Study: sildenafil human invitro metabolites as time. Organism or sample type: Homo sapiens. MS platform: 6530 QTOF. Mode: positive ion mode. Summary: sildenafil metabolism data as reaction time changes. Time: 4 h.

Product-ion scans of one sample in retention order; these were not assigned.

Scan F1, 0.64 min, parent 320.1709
107.086:37 113.974:10 125.057:100 130.951:17 136.075:19 152.882:13 153.047:14 155.031:23 155.180:6 158.902:6 171.867:12 173.098:5 200.927:14 202.903:34 215.864:12 222.968:5 297.228:6 308.353:8

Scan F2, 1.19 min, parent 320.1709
111.955:6 115.056:46 124.932:9 124.966:6 129.014:20 137.097:27 137.138:6 140.875:35 149.836:4 150.840:8 150.913:59 153.056:20 156.960:34 172.871:13 174.969:5 194.912:5 202.907:100 296.349:4

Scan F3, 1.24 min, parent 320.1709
100.048:91 110.070:39 112.986:39 132.956:14 140.915:24 142.974:13 143.033:31 154.067:22 154.105:14 159.893:25 167.063:15 180.866:26 183.865:38 184.902:29 190.997:33 198.947:18 202.901:100 213.848:39

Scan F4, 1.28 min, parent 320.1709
100.080:21 100.096:16 124.939:15 124.989:79 125.075:8 128.013:100 134.889:11 135.038:18 144.907:14 159.900:13 160.963:38 172.860:29 184.896:20 202.906:29 217.037:14 228.894:13 256.828:41 271.252:10

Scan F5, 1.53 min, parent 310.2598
110.062:16 110.095:51 111.068:11 112.077:30 112.113:20 122.062:50 123.054:41 124.071:54 126.983:17 129.100:15 137.027:31 138.092:18 139.086:100 140.085:14 140.121:20 153.012:14 153.097:29 188.905:17

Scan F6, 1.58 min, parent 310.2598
108.048:9 110.093:57 112.110:81 112.895:9 120.976:17 121.079:7 122.057:26 123.068:12 124.077:18 125.112:16 127.119:10 139.084:100 152.103:11 153.102:14 156.121:9 167.140:6 202.916:21 246.873:7

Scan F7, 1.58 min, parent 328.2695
108.046:65 111.087:21 113.116:35 118.862:30 122.059:39 128.874:15 129.107:82 130.955:47 138.091:75 138.918:17 139.084:100 139.130:17 140.910:22 141.108:22 162.903:40 165.093:16 166.099:15 172.860:79

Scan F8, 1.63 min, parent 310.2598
101.065:5 108.079:11 110.062:26 110.094:25 111.062:8 111.096:9 112.111:100 112.895:9 122.058:87 123.059:6 124.071:16 139.087:83 140.083:24 150.085:4 152.105:17 153.099:11 179.121:7 190.921:6

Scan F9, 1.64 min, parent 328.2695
108.078:45 108.962:9 110.077:16 111.072:17 112.074:37 112.110:41 113.993:11 115.051:19 120.084:13 122.056:28 139.084:100 140.092:16 156.886:11 163.092:23 166.905:25 171.869:33 242.884:21 250.161:29

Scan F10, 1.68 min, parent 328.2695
110.092:9 112.110:53 113.923:31 118.093:8 122.062:17 123.061:25 129.105:9 130.095:22 133.171:14 139.085:100 141.004:16 142.103:9 153.098:20 164.813:15 198.882:12 214.831:12 219.028:23 270.093:10

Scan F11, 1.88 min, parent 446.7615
122.925:4 174.895:12 212.852:100 213.026:1 213.123:2 213.205:1 214.852:28 214.956:3 215.244:2 218.859:2 234.827:5 236.833:5 250.807:4 279.079:1 352.759:3

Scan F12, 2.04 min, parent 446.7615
112.893:4 156.883:3 174.892:12 176.903:2 203.043:2 212.852:100 212.952:1 213.020:1 213.071:1 213.101:1 214.849:18 215.242:1 234.835:2 250.812:4 352.751:1 368.712:1 427.229:1

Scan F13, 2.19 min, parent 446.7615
121.837:1 174.895:13 176.911:1 203.057:1 212.851:100 212.935:3 213.248:1 213.848:1 214.848:33

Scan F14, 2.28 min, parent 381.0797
117.852:8 130.897:8 134.849:8 155.801:9 164.178:8 178.124:100 180.983:16 183.066:8 183.138:8 202.225:8 221.833:8 273.816:20 283.889:8 286.809:8 315.777:9 334.373:13 336.196:8

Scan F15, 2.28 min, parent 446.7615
132.081:3 156.881:4 174.819:3 174.895:11 212.852:100 213.037:1 213.272:1 214.851:16 216.868:1 274.802:1

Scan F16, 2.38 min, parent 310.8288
112.070:5 118.917:54 119.046:6 121.900:4 129.073:13 129.924:4 136.931:100 152.938:12 152.985:6 154.058:12 162.004:4 179.004:30 188.905:5 198.034:23 212.848:15 239.074:4 239.169:5 280.236:5

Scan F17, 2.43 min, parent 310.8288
118.921:50 123.074:42 136.931:100 172.021:54 174.897:16 189.056:19 191.076:20 191.187:9 216.873:10 223.944:8 291.032:13 295.885:8 307.790:8

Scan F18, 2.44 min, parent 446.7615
110.067:5 120.962:7 136.075:8 166.976:3 174.891:10 176.897:6 200.148:5 205.794:2 211.918:3 212.847:100 214.844:28 215.124:2 249.872:10 250.168:8 329.850:2 330.761:3 368.725:5 368.776:2

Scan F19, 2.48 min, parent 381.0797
112.112:100 118.915:25 124.034:27 129.134:71 136.062:9 161.090:11 161.170:9 167.033:46 168.059:45 175.113:26 178.139:19 192.110:11 200.927:16 202.915:40 214.074:11 274.933:39 282.877:13 342.657:9

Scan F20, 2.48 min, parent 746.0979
108.044:12 136.062:37 137.063:4 150.053:37 151.059:6 178.086:5 204.065:6 222.073:4 276.066:6 302.041:100 303.047:15 312.051:5 320.053:31 321.058:5 400.021:14 410.024:5 478.024:3 594.016:4

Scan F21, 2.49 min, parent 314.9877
110.090:3 120.951:8 129.099:20 136.929:100 137.027:3 137.075:3 152.908:3 153.906:10 158.073:9 182.911:3 191.028:2 198.110:3 198.887:11 202.913:16 216.896:6 227.894:2 236.098:7 292.332:2

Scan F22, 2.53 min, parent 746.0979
108.044:14 136.062:29 137.064:4 150.055:36 151.058:5 176.995:4 178.085:5 204.065:10 222.073:6 258.052:6 276.061:8 302.043:100 303.047:16 312.046:5 320.052:30 321.058:3 400.017:10 410.029:6

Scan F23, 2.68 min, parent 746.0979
108.044:15 136.062:38 150.056:39 151.054:6 176.995:5 178.085:6 204.065:8 276.064:4 302.044:100 303.042:14 312.046:5 320.053:32 321.057:6 330.063:4 400.022:16 410.029:5 428.027:4 594.014:5

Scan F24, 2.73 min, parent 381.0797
108.037:25 112.106:60 120.031:28 120.078:13 121.038:19 135.976:19 136.062:30 151.894:25 180.059:100 202.905:82 212.046:15 220.920:81 254.827:40 257.919:10 263.024:28 263.064:10 282.870:20 344.830:53

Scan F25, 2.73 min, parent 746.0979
108.044:16 136.061:29 150.055:28 178.083:3 204.066:10 222.076:5 258.047:5 276.061:7 301.063:3 302.042:100 303.045:17 312.048:6 320.052:25 321.060:4 400.018:9 410.028:3 428.033:4 594.013:6

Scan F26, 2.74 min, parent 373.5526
106.028:4 108.044:30 118.919:4 119.037:13 120.037:4 123.056:4 125.069:5 136.061:100 136.930:6 137.016:3 137.067:7 138.071:5 148.036:5 165.065:3 186.082:3 198.882:3 204.066:4 220.916:2

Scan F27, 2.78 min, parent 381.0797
113.118:32 122.087:22 124.047:18 125.089:25 136.064:78 163.094:30 182.964:20 196.244:19 202.904:93 215.859:35 220.908:100 232.079:33 232.874:23 233.092:49 248.906:34 262.922:40 288.292:17 355.755:20

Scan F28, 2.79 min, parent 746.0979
108.044:14 136.061:51 150.055:43 151.056:4 176.996:8 178.088:7 204.061:8 222.073:6 276.062:8 302.041:100 303.046:14 312.047:8 320.053:41 330.059:3 400.019:10 410.027:5 428.030:4 594.014:4

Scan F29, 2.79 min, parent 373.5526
108.045:27 109.046:7 118.918:2 119.034:7 120.043:4 125.073:4 136.061:100 136.141:2 136.930:3 137.063:11 148.039:3 178.074:3 198.890:3 200.923:2 204.070:4 222.073:2 284.036:4 302.036:2

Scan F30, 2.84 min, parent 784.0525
150.053:75 178.086:34 204.061:35 222.076:70 250.090:28 302.047:43 312.043:34 312.923:41 330.060:100 330.934:70 339.999:82 341.002:40 350.008:59 368.010:50 437.969:72 447.985:33 466.002:35 670.044:26
